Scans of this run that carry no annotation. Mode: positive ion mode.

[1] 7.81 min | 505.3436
{"mz": [117.067,152.082,168.011,184.886,223.133,252.864,275.157,284.808,285.789,357.219,373.385,447.303,452.000,465.169,472.443,485.392,503.305,503.426],
 "RelativeIntensity": [0.32,0.33,0.28,1.00,0.43,0.37,0.42,0.37,0.35,0.32,0.28,0.37,0.35,0.30,0.29,0.32,0.41,0.37]}

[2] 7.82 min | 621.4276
{"mz": [110.038,129.986,167.137,219.187,282.960,311.298,340.349,362.186,447.303,467.413,495.180,511.260,524.144,537.414,619.357,619.403,619.415,619.509],
 "RelativeIntensity": [0.51,0.60,0.44,0.57,0.49,0.52,1.00,0.47,0.49,0.46,0.47,0.48,0.49,0.66,0.51,0.83,0.86,0.50]}

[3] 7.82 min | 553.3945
{"mz": [107.081,149.134,157.103,184.070,228.191,240.129,311.293,313.177,313.213,314.182,323.221,361.948,441.998,465.221,550.539,550.629,551.353,551.638],
 "RelativeIntensity": [0.30,0.29,0.37,0.30,0.31,0.39,0.31,0.51,0.36,0.32,0.29,0.34,0.29,0.29,0.31,1.00,0.32,0.46]}

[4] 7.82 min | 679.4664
{"mz": [107.969,214.081,256.093,313.093,399.143,410.362,452.355,454.050,495.273,537.396,551.336,612.071,629.906,676.450,676.948,677.439,677.906,679.462],
 "RelativeIntensity": [0.18,0.17,0.14,0.15,0.13,0.14,0.13,0.14,0.15,0.17,0.14,0.14,0.20,0.15,0.16,0.19,0.20,1.00]}

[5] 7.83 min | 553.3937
{"mz": [111.111,117.967,123.114,149.059,153.095,161.135,165.180,184.883,184.951,200.146,252.997,287.315,312.294,313.177,314.189,550.634,551.331,551.518],
 "RelativeIntensity": [0.28,0.26,0.28,0.30,0.29,0.25,0.25,0.25,0.25,0.28,0.27,0.25,0.25,1.00,0.36,0.41,0.39,0.28]}

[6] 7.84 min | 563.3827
{"mz": [119.087,158.964,202.881,212.030,226.068,234.905,301.161,311.285,324.794,375.033,394.204,412.308,516.422,533.269,560.408,560.467,560.519,561.403],
 "RelativeIntensity": [0.44,0.62,0.47,0.45,0.48,0.49,0.54,0.45,0.52,0.47,0.55,0.52,0.53,0.54,0.48,0.52,0.48,1.00]}

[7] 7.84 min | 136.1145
{"mz": [84.037,106.060,109.004,120.080,121.086],
 "RelativeIntensity": [0.57,0.49,0.41,0.36,1.00]}

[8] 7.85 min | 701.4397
{"mz": [113.064,121.070,149.134,188.088,219.172,227.206,266.175,329.236,351.319,361.236,411.912,496.301,589.305,590.309,601.882,645.365,686.442,699.560],
 "RelativeIntensity": [0.75,0.62,0.61,0.64,0.67,0.67,0.65,0.96,0.65,0.61,0.75,0.72,0.76,0.72,0.68,0.68,0.64,1.00]}

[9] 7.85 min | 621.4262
{"mz": [130.986,138.124,277.221,309.277,311.290,500.415,507.470,511.621,532.263,544.394,567.320,569.379,597.434,618.318,618.419,619.068,619.395,621.419],
 "RelativeIntensity": [0.29,0.31,0.31,0.37,0.38,0.33,0.29,0.31,0.29,0.34,0.31,0.30,0.31,0.66,0.57,0.31,0.35,1.00]}

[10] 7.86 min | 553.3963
{"mz": [115.965,163.150,223.138,225.150,250.181,306.009,313.183,314.181,315.177,372.155,381.337,385.074,451.243,465.229,510.358,550.324,550.631,551.284],
 "RelativeIntensity": [0.33,0.23,0.22,0.25,0.21,0.26,1.00,0.52,0.24,0.21,0.22,0.22,0.24,0.22,0.22,0.23,0.28,0.23]}

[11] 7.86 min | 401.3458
{"mz": [95.088,97.074,105.071,119.088,121.068,131.086,136.094,149.093,161.101,173.131,197.133,215.145,217.200,255.215,284.253,365.325,383.325,401.342],
 "RelativeIntensity": [0.33,0.30,0.45,0.48,0.45,0.57,0.37,0.33,0.30,0.35,0.48,0.32,0.31,0.33,0.34,0.40,0.44,1.00]}

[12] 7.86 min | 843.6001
{"mz": [161.014,243.135,444.294,467.809,539.307,727.538,729.465,755.503,756.503,757.431,757.510,771.502,772.482,783.564,783.639,813.552,813.589,814.574],
 "RelativeIntensity": [0.15,0.15,0.15,0.15,0.16,0.15,0.23,1.00,0.71,0.15,0.31,0.26,0.15,0.28,0.17,0.21,0.17,0.19]}

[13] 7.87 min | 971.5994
{"mz": [219.174,357.313,371.207,423.317,441.331,619.486,720.439,857.443,858.452,859.455,870.516,896.508,897.517,898.503,899.519,917.525,953.576,971.593],
 "RelativeIntensity": [0.20,0.17,0.17,0.20,0.27,0.17,0.19,0.31,0.22,0.20,0.32,0.30,1.00,0.51,0.39,0.17,0.29,0.30]}

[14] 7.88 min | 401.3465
{"mz": [109.101,111.120,115.052,117.071,127.839,131.089,133.104,135.076,149.096,149.131,154.109,158.101,159.117,173.123,201.175,298.217,383.326,401.341],
 "RelativeIntensity": [0.62,0.35,0.37,0.53,0.36,0.69,0.70,0.45,0.46,0.45,0.39,0.49,0.50,0.59,0.42,0.35,0.63,1.00]}

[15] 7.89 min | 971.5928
{"mz": [115.077,150.130,216.921,229.142,278.199,312.266,355.806,369.200,370.215,424.332,455.170,459.273,471.198,641.905,679.430,925.527,951.089,971.601],
 "RelativeIntensity": [0.49,0.42,0.35,0.36,0.48,0.44,0.44,0.48,0.49,0.43,0.36,0.47,0.40,0.44,0.36,0.44,0.37,1.00]}

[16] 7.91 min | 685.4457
{"mz": [164.053,217.135,226.951,287.153,334.237,378.219,385.160,453.177,532.654,553.365,565.321,578.069,583.344,619.400,631.605,682.484,683.436,685.438],
 "RelativeIntensity": [0.15,0.18,0.16,0.16,0.17,0.14,0.14,0.16,0.17,0.15,0.15,0.15,0.27,0.15,0.16,0.21,0.25,1.00]}

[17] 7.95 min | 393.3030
{"mz": [46.989,83.867,90.926,106.090,115.030,117.069,121.030,121.159,136.001,149.024,150.026,151.053,174.135,185.124,197.969,281.177,295.195,393.297],
 "RelativeIntensity": [0.07,0.07,0.08,0.10,0.08,0.08,0.08,0.08,0.10,1.00,0.25,0.11,0.07,0.07,0.09,0.11,0.08,0.08]}

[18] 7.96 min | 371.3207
{"mz": [95.088,101.062,111.044,111.119,129.056,147.058,159.067,162.129,163.147,165.087,186.133,207.123,250.968,299.174,302.122,327.150,356.305,368.419],
 "RelativeIntensity": [0.20,0.93,1.00,0.25,0.52,0.21,0.21,0.25,0.23,0.25,0.23,0.26,0.22,0.26,0.22,0.20,0.20,0.24]}

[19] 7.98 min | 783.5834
{"mz": [301.141,393.296,394.301,395.304,413.265,414.269],
 "RelativeIntensity": [0.06,1.00,0.41,0.05,0.73,0.18]}

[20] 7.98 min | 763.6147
{"mz": [149.020,197.979,226.957,241.091,242.958,272.173,356.090,392.064,393.160,393.298,393.344,394.299,395.302,396.292,410.256,416.756,570.718,695.338],
 "RelativeIntensity": [0.05,0.05,0.08,0.05,0.05,0.07,0.05,0.05,0.05,1.00,0.06,0.26,0.12,0.05,0.05,0.06,0.05,0.05]}

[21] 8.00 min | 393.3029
{"mz": [93.038,100.935,109.098,121.026,125.110,140.109,149.024,150.029,151.029,171.089,184.891,196.106,227.094,260.134,279.149,281.166,391.233,391.280],
 "RelativeIntensity": [0.06,0.07,0.05,0.10,0.07,0.06,1.00,0.25,0.07,0.06,0.06,0.06,0.05,0.06,0.05,0.07,0.05,0.07]}

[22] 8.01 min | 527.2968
{"mz": [129.988,137.096,169.160,176.227,178.169,184.879,189.167,211.103,220.181,227.118,227.181,252.868,289.098,322.183,368.237,413.273,417.235,477.408],
 "RelativeIntensity": [0.71,0.91,0.96,0.73,0.86,0.64,0.68,1.00,0.71,0.71,0.73,0.77,0.75,0.82,0.68,0.70,0.82,0.71]}

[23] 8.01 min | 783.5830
{"mz": [121.993,122.099,155.059,215.168,219.063,242.930,304.923,347.764,353.081,387.243,388.262,392.064,393.322,395.247,571.041,685.408,779.510,781.540],
 "RelativeIntensity": [0.48,1.00,0.48,0.37,0.38,0.44,0.41,0.37,0.42,0.48,0.36,0.36,0.40,0.37,0.60,0.42,0.38,0.44]}

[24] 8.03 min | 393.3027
{"mz": [107.972,114.087,123.115,144.882,149.024,150.028,164.901,178.174,189.052,189.167,195.068,226.948,265.150,290.274,295.174,306.221,377.267,391.235],
 "RelativeIntensity": [0.17,0.12,0.14,0.14,1.00,0.17,0.18,0.20,0.13,0.14,0.12,0.13,0.17,0.17,0.13,0.12,0.19,0.15]}

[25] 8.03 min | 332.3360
{"mz": [91.057,117.893,120.090,155.064,181.052,193.107,202.124,240.264,241.263,242.081,246.192,247.187,258.183,275.202,314.236,315.257,330.206,330.278],
 "RelativeIntensity": [0.27,0.21,0.22,0.20,0.18,0.23,0.20,0.28,0.19,0.17,0.20,0.19,0.27,0.18,0.40,0.20,0.19,1.00]}

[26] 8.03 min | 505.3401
{"mz": [147.128,235.050,236.053,252.867,272.183,281.077,291.118,293.880,311.113,347.184,394.203,397.240,398.872,427.136,463.290,465.303,503.324,505.335],
 "RelativeIntensity": [0.33,0.70,0.26,0.25,0.25,0.29,0.48,0.27,0.29,0.31,0.25,0.28,0.26,0.27,0.33,0.28,0.60,1.00]}

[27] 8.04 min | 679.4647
{"mz": [107.966,129.990,186.114,219.098,220.213,225.202,229.133,390.218,429.294,481.285,563.306,615.709,619.399,662.914,676.463,676.531,677.399,679.463],
 "RelativeIntensity": [0.15,0.15,0.16,0.14,0.15,0.32,0.15,0.15,0.21,0.20,0.15,0.15,0.15,0.15,0.21,0.19,0.25,1.00]}

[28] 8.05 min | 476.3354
{"mz": [95.050,147.118,159.019,235.052,236.054,291.115,292.118,293.120,347.176,348.180,403.235],
 "RelativeIntensity": [0.07,0.06,0.05,0.99,0.16,0.61,0.29,0.05,1.00,0.26,0.09]}

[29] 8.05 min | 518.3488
{"mz": [235.053,236.057,291.115,292.117,347.178,348.179,403.240,481.283],
 "RelativeIntensity": [0.22,0.05,0.24,0.05,0.34,0.13,0.05,1.00]}

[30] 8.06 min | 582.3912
{"mz": [107.073,122.098,123.094,124.088,235.056,347.184,481.277],
 "RelativeIntensity": [0.06,1.00,0.21,0.51,0.05,0.05,0.04]}

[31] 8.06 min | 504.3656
{"mz": [109.102,163.956,219.075,235.055,236.059,253.196,291.116,327.219,347.177,348.179,390.065,443.280,460.178,483.316,500.178,501.317,502.411,504.371],
 "RelativeIntensity": [0.20,0.20,0.22,0.64,0.35,0.25,0.32,0.20,1.00,0.55,0.23,0.38,0.20,0.28,0.22,0.29,0.28,0.21]}

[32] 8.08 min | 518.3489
{"mz": [235.053,236.058,291.113,292.117,347.176,348.175,481.283],
 "RelativeIntensity": [0.26,0.07,0.19,0.06,0.24,0.07,1.00]}

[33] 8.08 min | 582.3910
{"mz": [54.895,107.073,122.098,123.094,124.088,219.177,226.951,235.042,348.195,527.406,582.393],
 "RelativeIntensity": [0.04,0.09,1.00,0.13,0.36,0.05,0.04,0.05,0.04,0.04,0.05]}

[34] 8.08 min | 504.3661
{"mz": [167.987,181.055,197.978,212.128,235.048,237.057,259.102,261.069,265.063,291.111,292.115,318.117,337.125,347.190,348.192,377.184,467.313,484.314],
 "RelativeIntensity": [0.59,0.61,0.54,0.77,0.55,0.54,0.65,0.54,1.00,0.80,0.62,0.59,0.58,0.54,0.64,0.58,0.59,0.62]}

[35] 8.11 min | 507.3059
{"mz": [152.942,155.069,179.185,182.896,184.889,189.044,208.888,213.101,229.166,254.264,310.313,332.724,333.800,379.190,459.332,465.295,473.308,505.331],
 "RelativeIntensity": [0.17,0.16,0.18,0.19,0.22,0.21,0.16,0.18,0.20,0.20,0.21,0.19,0.17,0.18,0.18,0.17,0.18,1.00]}

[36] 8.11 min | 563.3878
{"mz": [108.081,122.096,158.960,168.090,239.102,281.037,282.316,357.148,369.200,401.264,439.803,457.946,493.139,503.249,523.378,543.450,561.304,561.400],
 "RelativeIntensity": [0.40,0.44,0.40,0.45,0.42,0.43,0.51,0.47,0.43,0.50,0.59,0.40,0.43,0.43,0.42,0.44,0.41,1.00]}

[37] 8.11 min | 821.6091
{"mz": [158.105,158.967,160.910,209.130,218.136,265.964,307.124,371.241,415.384,521.662,553.331,621.431,729.483,809.928,817.866,818.202,818.800,819.512],
 "RelativeIntensity": [0.66,0.66,0.82,0.95,0.77,0.75,0.69,1.00,0.72,0.87,0.74,0.67,0.97,0.75,0.71,0.67,0.82,0.69]}

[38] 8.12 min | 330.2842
{"mz": [85.980,106.069,174.089,199.060,202.121,225.104,230.152,232.176,240.267,244.162,274.216,274.974,299.214,300.229,309.094,314.246,315.250,316.260],
 "RelativeIntensity": [0.12,0.13,0.17,0.12,0.19,0.13,0.14,0.14,0.14,0.16,0.14,0.12,0.16,0.21,0.14,1.00,0.52,0.14]}

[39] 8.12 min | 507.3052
{"mz": [123.117,133.103,149.134,161.124,171.102,182.899,184.885,212.134,216.923,255.809,298.895,313.159,319.378,354.095,447.289,482.304,504.831,505.331],
 "RelativeIntensity": [0.19,0.26,0.23,0.19,0.21,0.23,0.24,0.21,0.24,0.20,0.24,0.21,0.22,0.19,0.22,0.23,0.26,1.00]}

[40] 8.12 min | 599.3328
{"mz": [102.086,113.957,123.119,129.992,174.119,177.160,194.998,198.120,267.931,283.265,329.071,395.191,430.111,493.298,514.279,542.402,565.707,574.356],
 "RelativeIntensity": [0.91,0.81,0.73,1.00,0.76,0.97,0.78,0.73,0.97,0.90,0.88,0.71,0.73,0.81,0.81,0.83,0.78,0.93]}

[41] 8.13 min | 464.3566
{"mz": [132.042,163.110,184.104,188.131,203.141,219.173,221.138,246.190,274.123,285.018,352.221,353.229,406.351,408.289,409.019,409.288,410.288,464.351],
 "RelativeIntensity": [0.24,0.61,0.29,0.27,0.49,0.37,0.26,0.34,0.23,0.23,0.62,0.44,0.23,1.00,0.24,0.33,0.35,0.70]}

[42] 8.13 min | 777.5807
{"mz": [127.072,171.068,225.065,291.207,296.910,329.190,329.248,345.907,430.837,437.327,467.786,476.304,493.302,603.531,750.483,774.530,775.518,777.569],
 "RelativeIntensity": [0.07,0.07,0.10,0.07,0.07,0.08,0.07,0.07,0.09,0.08,0.07,0.07,0.08,0.07,0.08,0.09,0.07,1.00]}

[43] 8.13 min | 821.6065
{"mz": [145.105,159.969,230.998,353.837,357.225,358.219,415.294,440.375,443.010,511.358,519.269,582.392,589.392,720.490,732.016,750.543,818.570,818.892],
 "RelativeIntensity": [1.00,0.64,0.67,0.66,0.74,0.87,0.66,0.63,0.61,0.70,0.66,0.63,0.71,0.69,0.67,0.63,0.80,0.73]}

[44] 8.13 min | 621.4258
{"mz": [106.075,134.072,152.947,156.009,223.069,248.232,283.250,287.150,311.295,360.196,373.353,388.294,431.341,596.876,605.753,607.400,618.432,619.432],
 "RelativeIntensity": [0.75,0.65,0.65,0.56,0.65,0.56,0.60,0.51,0.51,0.53,0.57,0.55,0.56,0.57,0.57,0.62,0.67,1.00]}

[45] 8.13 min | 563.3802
{"mz": [108.079,125.130,129.987,163.142,208.883,209.055,227.088,235.142,239.093,331.204,404.672,441.344,505.302,506.259,525.442,549.279,561.387,563.374],
 "RelativeIntensity": [0.23,0.20,0.18,0.21,0.18,0.18,0.20,0.21,0.22,0.21,0.21,0.21,0.20,0.31,0.21,0.20,0.30,1.00]}

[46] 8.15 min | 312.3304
{"mz": [102.093,122.055,129.070,144.134,167.080,184.107,197.124,198.126,212.123,214.171,214.209,222.126,223.128,226.214,240.746,242.162,267.713,312.326],
 "RelativeIntensity": [0.22,0.32,0.30,0.24,0.40,0.48,0.21,0.23,0.20,0.24,0.22,0.22,0.24,0.20,0.19,0.21,0.23,1.00]}

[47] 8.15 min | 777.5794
{"mz": [101.060,115.099,157.125,166.130,198.129,226.175,317.904,341.010,355.074,373.754,385.148,413.267,493.100,544.282,601.333,630.125,713.468,775.533],
 "RelativeIntensity": [0.75,0.81,0.82,0.88,0.73,0.81,0.76,0.81,0.81,0.78,0.75,0.78,0.90,0.70,0.97,1.00,0.82,0.70]}

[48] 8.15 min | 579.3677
{"mz": [117.988,124.091,175.108,239.084,299.164,315.122,337.099,338.107,370.069,393.157,394.160,448.962,449.221,450.220,501.056,505.283,506.300,541.486],
 "RelativeIntensity": [0.20,0.25,0.27,0.23,0.21,0.52,0.37,0.27,0.22,0.76,0.34,0.23,0.82,0.91,0.21,1.00,0.38,0.22]}

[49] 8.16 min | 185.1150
{"mz": [116.951,116.971,126.969,129.059,142.057,145.076,145.093,152.107,154.064,155.065,156.078,157.076,158.092,169.080,170.010,170.097,171.102,183.090],
 "RelativeIntensity": [0.55,0.47,0.47,0.95,0.64,0.69,0.53,0.67,0.55,0.42,0.56,0.55,0.56,0.64,0.78,0.91,1.00,0.67]}

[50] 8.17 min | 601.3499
{"mz": [98.988,156.826,162.041,211.101,262.219,270.119,284.844,330.084,360.306,374.300,418.135,488.215,500.736,508.376,565.827,572.337,586.348,599.310],
 "RelativeIntensity": [1.00,0.30,0.35,0.57,0.26,0.28,0.25,0.39,0.27,0.30,0.26,0.27,0.31,0.26,0.30,0.27,0.30,0.40]}

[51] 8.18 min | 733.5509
{"mz": [117.089,158.960,181.055,210.090,216.921,228.107,256.163,315.114,333.190,395.327,401.269,448.250,458.488,547.356,556.816,687.370,705.484,733.541],
 "RelativeIntensity": [0.08,0.09,0.12,0.09,0.10,0.12,0.10,0.10,0.11,0.11,0.09,0.10,0.10,0.09,0.10,0.15,0.11,1.00]}

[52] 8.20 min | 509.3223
{"mz": [119.085,183.058,200.025,205.885,232.793,303.792,305.164,320.137,327.871,400.237,408.481,449.300,481.367,486.243,490.461,507.281,507.326,509.316],
 "RelativeIntensity": [0.07,0.06,0.08,0.06,0.07,0.07,0.07,0.07,0.08,0.11,0.07,0.07,0.06,0.06,0.07,0.07,0.11,1.00]}

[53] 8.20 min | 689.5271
{"mz": [83.978,124.124,184.900,221.089,222.081,241.098,295.195,327.011,353.286,414.797,427.236,554.874,563.387,611.874,633.422,646.862,686.444,687.496],
 "RelativeIntensity": [0.77,0.81,0.64,0.65,0.63,0.64,0.68,0.68,0.68,0.64,0.63,0.73,0.72,0.65,0.64,0.64,1.00,1.00]}

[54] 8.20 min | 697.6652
{"mz": [136.117,149.039,161.100,200.106,225.044,226.936,266.999,271.157,281.048,285.010,299.061,341.014,360.326,430.384,530.479,665.403,693.913,695.624],
 "RelativeIntensity": [0.18,0.18,0.18,0.18,0.19,0.19,0.18,0.18,0.24,0.21,0.38,0.24,1.00,0.23,0.19,0.23,0.23,0.19]}

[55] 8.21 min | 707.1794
{"mz": [149.044,224.060,224.085,225.035,268.991,281.039,303.066,341.010,355.076,356.060,357.079,358.066,359.022,361.020,511.671,670.557,702.443,705.441],
 "RelativeIntensity": [0.65,0.56,0.54,0.55,0.65,0.94,0.56,0.55,0.69,0.68,0.64,0.93,0.54,1.00,0.57,0.57,0.55,0.92]}

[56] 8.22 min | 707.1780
{"mz": [149.044,223.067,225.042,259.205,266.991,285.001,326.985,341.013,356.081,357.061,359.031,361.027,447.105,474.297,633.112,705.493,705.565,707.173],
 "RelativeIntensity": [0.09,0.15,0.12,0.09,0.13,0.10,0.09,0.16,0.09,0.17,0.11,0.14,0.10,0.12,0.11,0.14,0.17,1.00]}

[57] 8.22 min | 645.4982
{"mz": [136.117,176.037,264.914,269.919,322.870,349.147,359.208,364.033,387.170,424.291,474.310,491.370,550.723,556.802,563.335,611.372,621.432,645.491],
 "RelativeIntensity": [0.08,0.06,0.10,0.08,0.07,0.08,0.07,0.09,0.07,0.10,0.09,0.07,0.07,0.08,0.07,0.07,0.07,1.00]}

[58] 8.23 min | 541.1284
{"mz": [148.067,206.157,242.999,282.043,283.262,287.909,291.891,301.054,301.113,329.965,352.103,430.331,431.248,439.182,487.323,526.452,537.400,539.300],
 "RelativeIntensity": [0.66,0.60,0.70,0.70,0.64,0.71,0.60,1.00,0.59,0.63,0.59,0.59,0.60,0.64,0.61,0.70,0.90,0.90]}

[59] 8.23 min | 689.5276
{"mz": [101.059,107.966,149.049,216.924,234.143,285.049,285.076,291.898,328.719,346.794,358.062,375.114,545.416,569.493,668.775,671.594,686.420,687.425],
 "RelativeIntensity": [0.34,0.37,0.76,0.36,0.41,0.37,0.37,0.39,0.49,0.38,0.36,0.39,0.35,0.39,0.42,0.39,0.71,1.00]}

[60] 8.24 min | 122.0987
{"mz": [75.971,76.086,81.984,92.052,106.066,107.074],
 "RelativeIntensity": [0.38,0.35,0.38,0.33,1.00,0.98]}

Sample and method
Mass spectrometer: maXis
Dose: 10 µM
Extract: methanol
Run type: standard
Study: NIH Pharmacologically Active Library
